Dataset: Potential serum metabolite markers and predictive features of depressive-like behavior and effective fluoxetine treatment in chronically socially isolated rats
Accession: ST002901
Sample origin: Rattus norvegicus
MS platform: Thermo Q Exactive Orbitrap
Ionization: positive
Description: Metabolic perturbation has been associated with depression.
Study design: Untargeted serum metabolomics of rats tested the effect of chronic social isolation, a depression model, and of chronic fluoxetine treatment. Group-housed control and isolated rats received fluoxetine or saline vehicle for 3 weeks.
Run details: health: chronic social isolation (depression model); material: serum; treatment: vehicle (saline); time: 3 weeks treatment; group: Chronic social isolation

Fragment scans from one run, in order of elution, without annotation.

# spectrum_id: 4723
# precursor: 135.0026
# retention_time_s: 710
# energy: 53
Peak m/z  relative abundance
51.3783  863
54.0538  880
58.5776  944
63.3373  880
76.3420  1000

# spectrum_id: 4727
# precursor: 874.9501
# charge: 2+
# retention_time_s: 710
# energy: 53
Peak m/z  relative abundance
120.4809  17
130.8254  17
132.3038  17
143.7551  19
170.2895  20
172.0731  22
185.0523  26
188.0346  21
201.6368  25
233.4968  23
242.0740  43
272.0846  92
287.3205  28
298.1382  35
305.1577  48
355.1596  34
385.1712  47
452.2261  64
497.2499  78
498.2549  55
527.2579  38
536.2877  34
582.9727  36
594.3055  82
597.9954  38
624.3290  30
675.9626  31
676.3522  34
870.4616  30
874.9559  1000
1132.5900  45
1274.5428  34

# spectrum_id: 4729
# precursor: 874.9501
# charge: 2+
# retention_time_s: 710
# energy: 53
Peak m/z  relative abundance
196.5786  10
209.3712  10
209.8406  10
242.0747  19
272.0850  49
304.7448  12
305.1588  28
385.1717  27
391.3406  15
452.2278  24
462.2118  12
482.2379  12
497.2510  26
536.2858  20
563.3372  15
594.3060  40
595.3055  16
624.3123  17
748.2952  14
874.9543  1000
1114.8939  15

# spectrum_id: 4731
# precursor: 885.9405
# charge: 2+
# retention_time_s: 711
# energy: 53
Peak m/z  relative abundance
176.0659  148
230.0518  31
240.3855  29
279.1441  41
287.0726  47
289.1503  147
290.1545  32
305.1592  53
346.1725  67
360.2364  28
375.6966  26
390.1752  43
403.1923  70
452.2263  116
460.2151  39
497.2503  106
498.2525  45
519.2319  33
563.3448  31
571.2471  72
576.2900  50
592.3073  30
594.3079  155
595.3071  50
624.3094  40
640.6686  30
670.5981  35
721.4152  40
735.4233  36
792.4625  50
817.4736  43
834.4974  68
885.9465  1000
978.5672  59
1003.5528  58
1021.5812  39

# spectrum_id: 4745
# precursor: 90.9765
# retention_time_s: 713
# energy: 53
Peak m/z  relative abundance
56.1471  314
58.0603  353
59.8175  359
62.2345  423
62.9820  1000
65.5263  333
89.1822  391

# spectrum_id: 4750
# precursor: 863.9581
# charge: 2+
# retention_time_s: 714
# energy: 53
Peak m/z  relative abundance
120.0812  68
130.0649  36
132.0807  28
157.0969  49
159.0918  12
164.3283  11
165.7454  14
171.1120  15
181.0970  18
185.0918  27
193.5944  12
199.1082  21
226.0813  14
229.5803  14
236.3400  12
268.1294  34
272.0859  50
287.1519  20
339.1589  13
385.1702  25
436.7197  15
524.0422  14
536.2856  27
675.3596  24
693.3845  24
741.2023  18
762.3893  21
780.2607  21
792.4564  17
813.3723  19
822.4334  27
863.9640  1000
1065.5349  18
1433.0150  20
1588.8461  19
1717.2336  19

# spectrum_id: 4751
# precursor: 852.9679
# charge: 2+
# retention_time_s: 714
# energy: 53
Peak m/z  relative abundance
118.9625  25
120.0811  488
121.0840  62
130.0655  341
131.0690  30
132.0802  145
137.0703  31
142.0647  32
144.0807  33
157.0969  157
158.9642  76
159.0914  181
170.0599  72
172.9804  34
173.1287  113
181.0965  41
185.0918  113
219.1498  35
268.1303  140
280.1612  40
286.1410  57
287.1510  157
504.2949  44
650.5024  48
716.8844  89
852.9738  1000
1031.0571  56

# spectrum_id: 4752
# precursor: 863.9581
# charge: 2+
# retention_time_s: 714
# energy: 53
Peak m/z  relative abundance
120.0812  146
120.0872  23
130.0649  50
132.0806  31
148.1262  21
150.5480  18
155.0825  21
157.0969  115
159.0911  45
185.0925  69
223.1813  23
231.5495  24
242.0742  29
268.1296  69
272.0858  80
286.1393  26
287.1502  33
385.1735  50
423.1970  37
500.7181  34
536.2865  41
822.4332  47
863.9637  1000
984.8903  44
1475.6797  49
1572.7706  43

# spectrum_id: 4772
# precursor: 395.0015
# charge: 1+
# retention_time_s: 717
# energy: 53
Peak m/z  relative abundance
62.9822  66
91.9511  32
94.0151  15
173.0302  116
191.0409  1000
197.9396  19
239.9679  19
250.0076  15
259.0291  54
261.1849  17
276.0768  17
327.0158  354
349.1494  15

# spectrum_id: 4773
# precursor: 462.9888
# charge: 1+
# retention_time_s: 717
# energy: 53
Peak m/z  relative abundance
62.9821  50
91.9471  16
91.9519  32
173.0309  105
191.0409  1000
213.0229  28
231.0331  18
259.0283  19
327.0160  445

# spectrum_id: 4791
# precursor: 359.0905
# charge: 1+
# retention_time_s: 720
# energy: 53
Peak m/z  relative abundance
62.9821  53
173.0303  121
191.0408  1000
359.0922  488

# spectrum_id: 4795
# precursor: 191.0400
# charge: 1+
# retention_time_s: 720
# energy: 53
Peak m/z  relative abundance
56.9630  132
62.9821  248
66.9805  136
91.9485  228
91.9532  171
134.1184  153
142.0519  134
147.0635  168
151.0481  1000
174.0341  746

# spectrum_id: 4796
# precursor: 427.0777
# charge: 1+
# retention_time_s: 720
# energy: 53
Peak m/z  relative abundance
58.0655  11
62.9821  68
91.9482  11
91.9530  14
173.0302  131
191.0408  1000
231.0336  11
359.0923  264
381.0745  93
427.0797  204

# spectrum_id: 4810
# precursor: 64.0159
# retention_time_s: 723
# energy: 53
Peak m/z  relative abundance
54.3300  795
60.0283  1000
60.0318  779

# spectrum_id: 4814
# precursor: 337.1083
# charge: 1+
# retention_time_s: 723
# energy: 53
Peak m/z  relative abundance
53.6708  106
65.3655  115
81.7634  107
91.9522  136
119.3312  154
191.0412  1000
202.2897  136
219.6562  131
270.5359  120

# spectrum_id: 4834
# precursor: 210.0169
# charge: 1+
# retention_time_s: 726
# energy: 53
Peak m/z  relative abundance
52.0375  89
62.9825  93
117.9880  539
146.0192  1000
151.0482  215
152.0325  187
169.0584  198
210.0174  409

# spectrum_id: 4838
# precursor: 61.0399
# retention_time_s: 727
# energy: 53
Peak m/z  relative abundance
50.5314  13
54.6525  13
61.0401  1000

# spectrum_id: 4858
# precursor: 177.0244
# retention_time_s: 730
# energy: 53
Peak m/z  relative abundance
117.9871  106
155.1869  112
159.0153  154
159.9989  478
177.0253  1000

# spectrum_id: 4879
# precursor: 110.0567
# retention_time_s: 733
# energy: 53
Peak m/z  relative abundance
63.0486  1000
82.0656  11
92.0466  115
110.0592  35

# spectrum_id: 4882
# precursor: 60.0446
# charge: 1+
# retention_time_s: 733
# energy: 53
Peak m/z  relative abundance
60.0449  1000
60.0561  598
60.0812  96

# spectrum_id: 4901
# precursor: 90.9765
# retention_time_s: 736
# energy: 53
Peak m/z  relative abundance
60.3890  329
62.6390  372
73.0844  1000

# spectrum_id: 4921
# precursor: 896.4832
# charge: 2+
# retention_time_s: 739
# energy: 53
Peak m/z  relative abundance
124.8284  14
126.5925  15
130.0654  162
132.0805  77
134.9486  15
142.0657  29
159.0915  81
170.0601  24
171.1125  60
173.1284  54
181.0974  62
181.8030  14
183.6426  18
199.1079  52
211.4788  19
225.1720  30
225.4122  21
269.9185  24
287.1510  116
330.7740  25
658.2222  26
771.0778  27
896.4894  1000
1343.5040  34

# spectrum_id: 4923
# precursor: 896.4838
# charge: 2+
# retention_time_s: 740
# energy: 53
Peak m/z  relative abundance
125.8884  34
128.1066  40
130.0654  342
132.0804  195
132.0889  43
138.1272  42
142.0654  42
159.0914  178
170.0601  88
171.1127  74
173.1286  115
181.0621  50
181.0972  118
186.1273  37
199.1082  54
225.1711  51
280.1679  67
287.1504  194
361.1910  56
386.2235  65
394.3878  62
509.0005  61
605.3267  62
896.4891  1000

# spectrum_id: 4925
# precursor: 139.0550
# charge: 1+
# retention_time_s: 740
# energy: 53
Peak m/z  relative abundance
68.0196  128
77.0277  1000
84.9022  134
91.9483  176
92.0467  574
92.1107  210
124.9278  123

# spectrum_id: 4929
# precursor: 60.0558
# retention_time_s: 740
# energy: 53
Peak m/z  relative abundance
60.0448  191
60.0561  1000
60.0812  163

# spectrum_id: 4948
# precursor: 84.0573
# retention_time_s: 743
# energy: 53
Peak m/z  relative abundance
54.9096  156
56.0500  1000

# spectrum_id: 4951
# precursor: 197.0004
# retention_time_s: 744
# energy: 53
Peak m/z  relative abundance
50.7265  735
72.9371  1000
86.6002  724
126.7932  905
167.6782  921
172.9419  744

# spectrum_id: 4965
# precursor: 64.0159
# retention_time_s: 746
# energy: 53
Peak m/z  relative abundance
62.4184  644
64.0185  1000

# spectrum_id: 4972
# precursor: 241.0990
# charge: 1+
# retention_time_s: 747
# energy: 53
Peak m/z  relative abundance
59.0614  102
76.9261  105
89.0388  133
127.0128  771
128.0161  1000
129.0653  191
130.0742  119
241.1001  462

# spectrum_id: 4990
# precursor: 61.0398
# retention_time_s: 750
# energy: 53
Peak m/z  relative abundance
61.0401  1000
61.0845  17

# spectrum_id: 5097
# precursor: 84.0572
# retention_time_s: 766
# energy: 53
Peak m/z  relative abundance
56.0500  1000
72.9168  171

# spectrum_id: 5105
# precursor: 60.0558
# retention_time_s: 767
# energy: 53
Peak m/z  relative abundance
60.0561  1000
60.0812  177

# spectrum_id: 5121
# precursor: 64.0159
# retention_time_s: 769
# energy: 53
Peak m/z  relative abundance
51.0248  662
52.8615  695
54.8769  1000

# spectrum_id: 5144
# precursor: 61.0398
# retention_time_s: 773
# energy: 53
Peak m/z  relative abundance
50.2572  10
51.2154  10
61.0401  1000

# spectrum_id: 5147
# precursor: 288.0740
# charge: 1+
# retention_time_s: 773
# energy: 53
Peak m/z  relative abundance
56.0499  715
69.0346  390
70.0653  427
97.0286  612
138.0226  730
270.0654  1000

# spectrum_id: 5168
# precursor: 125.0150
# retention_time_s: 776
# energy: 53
Peak m/z  relative abundance
89.0390  383
125.0159  1000

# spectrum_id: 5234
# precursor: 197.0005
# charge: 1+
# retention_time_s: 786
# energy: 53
Peak m/z  relative abundance
68.9577  477
72.9372  1000
89.0955  619
129.0998  517

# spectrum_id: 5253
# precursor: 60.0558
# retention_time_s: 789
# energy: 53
Peak m/z  relative abundance
60.0561  1000
60.0812  151

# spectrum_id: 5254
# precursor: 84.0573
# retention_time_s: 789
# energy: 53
Peak m/z  relative abundance
56.0498  1000

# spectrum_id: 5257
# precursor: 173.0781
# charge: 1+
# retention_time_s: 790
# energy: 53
Peak m/z  relative abundance
53.5227  228
53.9239  224
63.3756  239
63.5221  210
86.0967  1000
127.7809  237
153.5061  285
160.4777  241
